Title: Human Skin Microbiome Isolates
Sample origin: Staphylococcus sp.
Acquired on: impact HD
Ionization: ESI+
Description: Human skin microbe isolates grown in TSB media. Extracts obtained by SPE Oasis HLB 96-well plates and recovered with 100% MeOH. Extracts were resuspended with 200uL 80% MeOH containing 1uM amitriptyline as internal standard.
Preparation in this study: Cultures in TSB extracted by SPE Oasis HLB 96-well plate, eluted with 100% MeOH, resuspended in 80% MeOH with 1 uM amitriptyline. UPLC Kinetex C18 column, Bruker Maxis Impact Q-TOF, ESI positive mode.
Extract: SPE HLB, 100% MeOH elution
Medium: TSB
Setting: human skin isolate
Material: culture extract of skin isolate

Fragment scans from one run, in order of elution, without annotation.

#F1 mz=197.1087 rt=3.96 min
- big peaks, over 50%: 154.0490
- mid-size peaks, 15 to 50%: 70.0297	72.0465	98.0288	124.0843	153.0419	169.1099	197.1065
- small peaks, up to 15%: 98.9433	100.0456

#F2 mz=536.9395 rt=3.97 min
- big peaks, over 50%: 129.0754	263.1239
- mid-size peaks, 15 to 50%: 70.0302	84.0481	120.0537	136.0495	169.1113	226.1384	264.1276	535.3223

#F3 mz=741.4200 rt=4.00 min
- big peaks, over 50%: 283.0945	380.1526
- mid-size peaks, 15 to 50%: 255.0983	284.0977	381.1552	493.2406
- small peaks, up to 15%: 227.1006	256.1018	465.2433	494.2414

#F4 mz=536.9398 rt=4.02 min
- big peaks, over 50%: 129.0751	263.1232
- mid-size peaks, 15 to 50%: 70.0302	84.0475	136.0501	166.0621	169.1108	226.1369	264.1264	535.3286

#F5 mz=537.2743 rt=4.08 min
- big peaks, over 50%: 263.1241
- mid-size peaks, 15 to 50%: 70.0296	84.0483	110.0420	129.0749	136.0508	169.1116	217.1137	226.1359	264.1271

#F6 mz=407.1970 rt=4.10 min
- big peaks, over 50%: 407.1963
- mid-size peaks, 15 to 50%: 351.1320
- small peaks, up to 15%: 70.0296	84.0485	110.0418	120.0554	129.0749	211.1260	263.0656	405.2168

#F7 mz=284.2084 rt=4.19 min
- big peaks, over 50%: 113.0310
- mid-size peaks, 15 to 50%: 148.9879
- small peaks, up to 15%: 68.9974	109.0719	121.0722	130.0403	130.9741	166.9989	183.1530	191.0005

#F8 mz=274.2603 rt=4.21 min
- big peaks, over 50%: 274.2597
- mid-size peaks, 15 to 50%: 256.2505
- small peaks, up to 15%: 70.0297	88.0457	106.0569	110.0404	148.9881	206.0518	210.0461	230.2338

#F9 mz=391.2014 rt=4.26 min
- big peaks, over 50%: 391.2005
- small peaks, up to 15%: 86.0635	110.0432	120.0549	129.0765	130.9734	197.0809	197.1092	335.1721	389.2145

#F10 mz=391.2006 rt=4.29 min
- big peaks, over 50%: 391.2017
- mid-size peaks, 15 to 50%: 389.2127
- small peaks, up to 15%: 110.0419	120.0550	129.0747	130.9734	166.9979	183.1318	197.1079	373.1773

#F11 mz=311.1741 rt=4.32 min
- big peaks, over 50%: 209.0983
- mid-size peaks, 15 to 50%: 153.0304	191.0854	210.1031	237.0965
- small peaks, up to 15%: 91.0232	110.0420	111.0160	163.0916	309.1184

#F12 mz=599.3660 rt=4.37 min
- big peaks, over 50%: 299.2463
- mid-size peaks, 15 to 50%: 300.2484
- small peaks, up to 15%: 70.0291	84.0476	120.0535	129.0755	136.0495	171.0552	301.1033	301.2565

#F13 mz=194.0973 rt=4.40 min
- big peaks, over 50%: 134.0340	151.0380
- mid-size peaks, 15 to 50%: 150.0303	166.0636	179.0726
- small peaks, up to 15%: 70.0296	98.0290	106.0361	124.0845	154.0493

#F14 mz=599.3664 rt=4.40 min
- big peaks, over 50%: 299.2457
- mid-size peaks, 15 to 50%: 300.2500	599.3657
- small peaks, up to 15%: 70.0309	84.0483	120.0520	129.0749	155.0590	171.0539	301.1031

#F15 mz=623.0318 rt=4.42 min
- big peaks, over 50%: 540.0033	623.0315
- mid-size peaks, 15 to 50%: 393.9628	413.9705	455.9822	475.9890	477.9848	558.0148
- small peaks, up to 15%: 331.9434	415.9662

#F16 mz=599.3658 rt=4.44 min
- big peaks, over 50%: 299.2450
- mid-size peaks, 15 to 50%: 70.0294	129.0742	300.2510	599.3640
- small peaks, up to 15%: 84.0483	120.0520	155.0573	186.0938	301.1045

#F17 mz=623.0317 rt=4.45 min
- big peaks, over 50%: 540.0034	623.0312
- mid-size peaks, 15 to 50%: 393.9628	455.9822	475.9895	477.9851	558.0149
- small peaks, up to 15%: 331.9437	413.9707	415.9656

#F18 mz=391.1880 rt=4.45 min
- big peaks, over 50%: 374.1837	391.1884
- mid-size peaks, 15 to 50%: 211.0596	335.1263	359.1583	360.1597	375.1847
- small peaks, up to 15%: 318.1165	376.1873	389.2158

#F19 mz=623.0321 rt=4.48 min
- big peaks, over 50%: 540.0040	623.0320
- mid-size peaks, 15 to 50%: 393.9633	413.9709	415.9662	455.9827	475.9894	477.9848	558.0148
- small peaks, up to 15%: 331.9438

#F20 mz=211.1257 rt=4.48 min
- big peaks, over 50%: 70.0299	98.0288	138.1018	154.0509	211.1248
- mid-size peaks, 15 to 50%: 86.0638	114.0620	153.0437	183.1296
- small peaks, up to 15%: 127.0596

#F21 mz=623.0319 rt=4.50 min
- big peaks, over 50%: 540.0038	623.0315
- mid-size peaks, 15 to 50%: 393.9635	455.9829	475.9892	477.9846	558.0153
- small peaks, up to 15%: 331.9438	413.9709	415.9663

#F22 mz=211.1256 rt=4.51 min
- big peaks, over 50%: 98.0294	138.1019	154.0493	211.1270
- mid-size peaks, 15 to 50%: 70.0302	86.0645	114.0636	155.1313	183.1287
- small peaks, up to 15%: 153.0425

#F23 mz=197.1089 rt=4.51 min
- big peaks, over 50%: 154.0492
- mid-size peaks, 15 to 50%: 70.0302	98.0299	124.0852	169.1124	197.1085
- small peaks, up to 15%: 72.0475	98.9445	100.0464	153.0407

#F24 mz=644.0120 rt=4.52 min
- big peaks, over 50%: 437.1879
- mid-size peaks, 15 to 50%: 70.0297	120.0522	438.1862
- small peaks, up to 15%: 127.0585	129.0759	130.9745	155.0572	171.0538	183.1286

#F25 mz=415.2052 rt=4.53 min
- big peaks, over 50%: 119.0577
- mid-size peaks, 15 to 50%: 135.0548
- small peaks, up to 15%: 91.0228	104.0323	105.0393	107.0562	117.0420	120.0613	133.0391	136.0577

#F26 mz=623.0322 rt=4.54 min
- big peaks, over 50%: 540.0043	623.0319
- mid-size peaks, 15 to 50%: 393.9636	455.9832	475.9904	477.9854	558.0150
- small peaks, up to 15%: 331.9435	413.9701	415.9666

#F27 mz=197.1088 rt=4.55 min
- big peaks, over 50%: 98.0292	124.0840	154.0500
- mid-size peaks, 15 to 50%: 70.0295	72.0461	95.0174	100.0447	121.0011	169.1104	197.1081

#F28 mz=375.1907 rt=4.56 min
- big peaks, over 50%: 343.1629	358.1870	375.1900
- mid-size peaks, 15 to 50%: 211.0600	359.1902
- small peaks, up to 15%: 179.0313	302.1223	319.1249	344.1664	360.1863

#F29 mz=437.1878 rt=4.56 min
- big peaks, over 50%: 437.1872
- mid-size peaks, 15 to 50%: 397.1737
- small peaks, up to 15%: 229.1396	303.1083	375.1909	376.1928	398.1761	399.1768	415.1851	416.1899

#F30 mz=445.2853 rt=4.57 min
- big peaks, over 50%: 186.1281
- small peaks, up to 15%: 72.0458	86.0637	132.0756	168.1154	187.1314	214.1256	215.1282	314.1858

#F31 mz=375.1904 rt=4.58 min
- big peaks, over 50%: 343.1630	358.1869	375.1903
- mid-size peaks, 15 to 50%: 211.0602	344.1661	359.1905
- small peaks, up to 15%: 179.0314	195.0638	302.1212	319.1254

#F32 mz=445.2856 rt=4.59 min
- big peaks, over 50%: 186.1280
- mid-size peaks, 15 to 50%: 72.0456	187.1315
- small peaks, up to 15%: 73.0494	86.0640	132.0751	168.1149	214.1252	215.1292	314.1842

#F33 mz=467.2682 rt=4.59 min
- big peaks, over 50%: 354.1794	467.2681
- mid-size peaks, 15 to 50%: 254.1209	355.1818
- small peaks, up to 15%: 155.0441	186.1280	255.1249	306.1096	353.1965	356.1849

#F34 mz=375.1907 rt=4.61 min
- big peaks, over 50%: 343.1630	358.1869	375.1902
- mid-size peaks, 15 to 50%: 211.0600	344.1663	359.1899
- small peaks, up to 15%: 179.0312	302.1209	319.1245	360.1882

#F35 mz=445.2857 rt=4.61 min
- big peaks, over 50%: 186.1281
- mid-size peaks, 15 to 50%: 72.0456	187.1314
- small peaks, up to 15%: 73.0495	86.0640	132.0756	168.1149	214.1252	215.1295	314.1862

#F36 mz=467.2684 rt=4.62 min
- big peaks, over 50%: 354.1792	467.2679
- mid-size peaks, 15 to 50%: 254.1210	355.1826
- small peaks, up to 15%: 155.0451	186.1277	255.1240	299.2452	353.1971	356.1832

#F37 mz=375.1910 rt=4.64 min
- big peaks, over 50%: 343.1636	358.1872	375.1901
- mid-size peaks, 15 to 50%: 211.0597	344.1662	359.1906
- small peaks, up to 15%: 179.0310	195.0632	319.1259	360.1876

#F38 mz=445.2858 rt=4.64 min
- big peaks, over 50%: 186.1285
- mid-size peaks, 15 to 50%: 214.1248
- small peaks, up to 15%: 72.0455	129.0743	130.0578	132.0759	187.1306	314.1833	325.2622	369.1821

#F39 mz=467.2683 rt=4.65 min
- big peaks, over 50%: 299.2458
- small peaks, up to 15%: 70.0302	95.0535	109.0718	110.0424	243.2161	254.1200	354.1829	355.1823	467.2686

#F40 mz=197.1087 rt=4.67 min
- big peaks, over 50%: 124.0848	154.0498
- mid-size peaks, 15 to 50%: 70.0299	72.0464	98.0293	169.1112	197.1103
- small peaks, up to 15%: 100.0445	141.1140	153.0425

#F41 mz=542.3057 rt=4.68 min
- big peaks, over 50%: 299.2462
- mid-size peaks, 15 to 50%: 300.2492
- small peaks, up to 15%: 86.0640	109.0704	110.0441	120.0527	127.0592	129.0773	146.0543	463.2367

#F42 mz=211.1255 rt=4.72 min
- big peaks, over 50%: 70.0304	98.0291	114.0630	138.1013	154.0499	211.1259
- mid-size peaks, 15 to 50%: 72.0093	86.0641	183.1280
- small peaks, up to 15%: 110.0313

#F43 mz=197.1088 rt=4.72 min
- big peaks, over 50%: 98.0286	154.0499
- mid-size peaks, 15 to 50%: 70.0295	72.0463	105.0059	124.0844	141.1154	153.0428	169.1101	197.1079

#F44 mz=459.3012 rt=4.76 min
- big peaks, over 50%: 186.1280
- mid-size peaks, 15 to 50%: 200.1446
- small peaks, up to 15%: 72.0453	86.0639	129.0783	132.0762	148.9905	187.1310	201.1525	214.1243

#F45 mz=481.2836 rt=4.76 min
- big peaks, over 50%: 368.1963	481.2839
- mid-size peaks, 15 to 50%: 254.1207	369.1993
- small peaks, up to 15%: 110.0432	155.0458	255.1216	268.1350	423.1636	461.1858

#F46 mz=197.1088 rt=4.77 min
- big peaks, over 50%: 70.0296	98.0293	124.0849	154.0498
- mid-size peaks, 15 to 50%: 72.0457	100.0450	141.1143	153.0416	169.1108	197.1075

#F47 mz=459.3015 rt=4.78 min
- big peaks, over 50%: 186.1286	200.1446
- mid-size peaks, 15 to 50%: 72.0456	86.0639	187.1311
- small peaks, up to 15%: 129.0749	130.9751	201.1473	214.1265	215.1286

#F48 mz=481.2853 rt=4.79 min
- big peaks, over 50%: 368.1959	481.2845
- mid-size peaks, 15 to 50%: 254.1212	369.1964
- small peaks, up to 15%: 86.0640	129.0748	148.9864	315.1729	423.1622	461.1879

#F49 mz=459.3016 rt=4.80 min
- big peaks, over 50%: 186.1277
- mid-size peaks, 15 to 50%: 72.0460	187.1308
- small peaks, up to 15%: 86.0637	115.0573	130.9756	132.0739	200.1454	211.1269	214.1258

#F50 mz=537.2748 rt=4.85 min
- big peaks, over 50%: 461.1824
- mid-size peaks, 15 to 50%: 129.0757	263.1251	443.1691	462.1855	479.1925
- small peaks, up to 15%: 70.0289	169.1113	226.1369	405.1581

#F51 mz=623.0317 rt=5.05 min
- big peaks, over 50%: 540.0037	623.0310
- mid-size peaks, 15 to 50%: 393.9637	413.9700	455.9826	475.9894	477.9853	558.0143
- small peaks, up to 15%: 331.9431	415.9658

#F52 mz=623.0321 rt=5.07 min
- big peaks, over 50%: 540.0045	623.0322
- mid-size peaks, 15 to 50%: 393.9644	455.9829	475.9899	477.9856	558.0153
- small peaks, up to 15%: 331.9449	413.9707	415.9666

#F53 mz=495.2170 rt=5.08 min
- big peaks, over 50%: 105.0033	495.2144
- mid-size peaks, 15 to 50%: 439.1533
- small peaks, up to 15%: 70.0300	86.0644	106.0101	138.9946	143.0559	211.0609	478.2200

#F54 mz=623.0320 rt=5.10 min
- big peaks, over 50%: 540.0034	623.0321
- mid-size peaks, 15 to 50%: 393.9633	413.9704	455.9832	475.9891	477.9851	558.0152
- small peaks, up to 15%: 331.9436	415.9665

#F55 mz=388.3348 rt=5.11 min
- big peaks, over 50%: 255.2171	269.2323
- mid-size peaks, 15 to 50%: 270.2357
- small peaks, up to 15%: 95.0538	130.9727	148.9869	176.9865	256.2223	313.1635

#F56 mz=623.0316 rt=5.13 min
- big peaks, over 50%: 540.0037	623.0319
- mid-size peaks, 15 to 50%: 393.9633	413.9706	455.9828	475.9898	477.9853	558.0148
- small peaks, up to 15%: 331.9434	415.9665

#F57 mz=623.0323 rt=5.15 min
- big peaks, over 50%: 540.0041	623.0315
- mid-size peaks, 15 to 50%: 393.9626	413.9711	455.9831	475.9902	477.9853	558.0159
- small peaks, up to 15%: 331.9434	415.9663

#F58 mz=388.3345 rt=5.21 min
- big peaks, over 50%: 132.0755	283.2500
- mid-size peaks, 15 to 50%: 284.2545	388.3354
- small peaks, up to 15%: 88.0438	114.0630	130.9763	133.0780	148.9885	150.0886

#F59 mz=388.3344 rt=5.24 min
- big peaks, over 50%: 132.0759	283.2499
- mid-size peaks, 15 to 50%: 284.2529
- small peaks, up to 15%: 95.0543	114.0628	133.0775	150.0910	225.0263	285.2548	388.3385

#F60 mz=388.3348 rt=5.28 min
- big peaks, over 50%: 132.0746	283.2490
- mid-size peaks, 15 to 50%: 225.0248	284.2514
- small peaks, up to 15%: 114.0610	149.0214	207.0152	223.0472	299.0508	388.3396
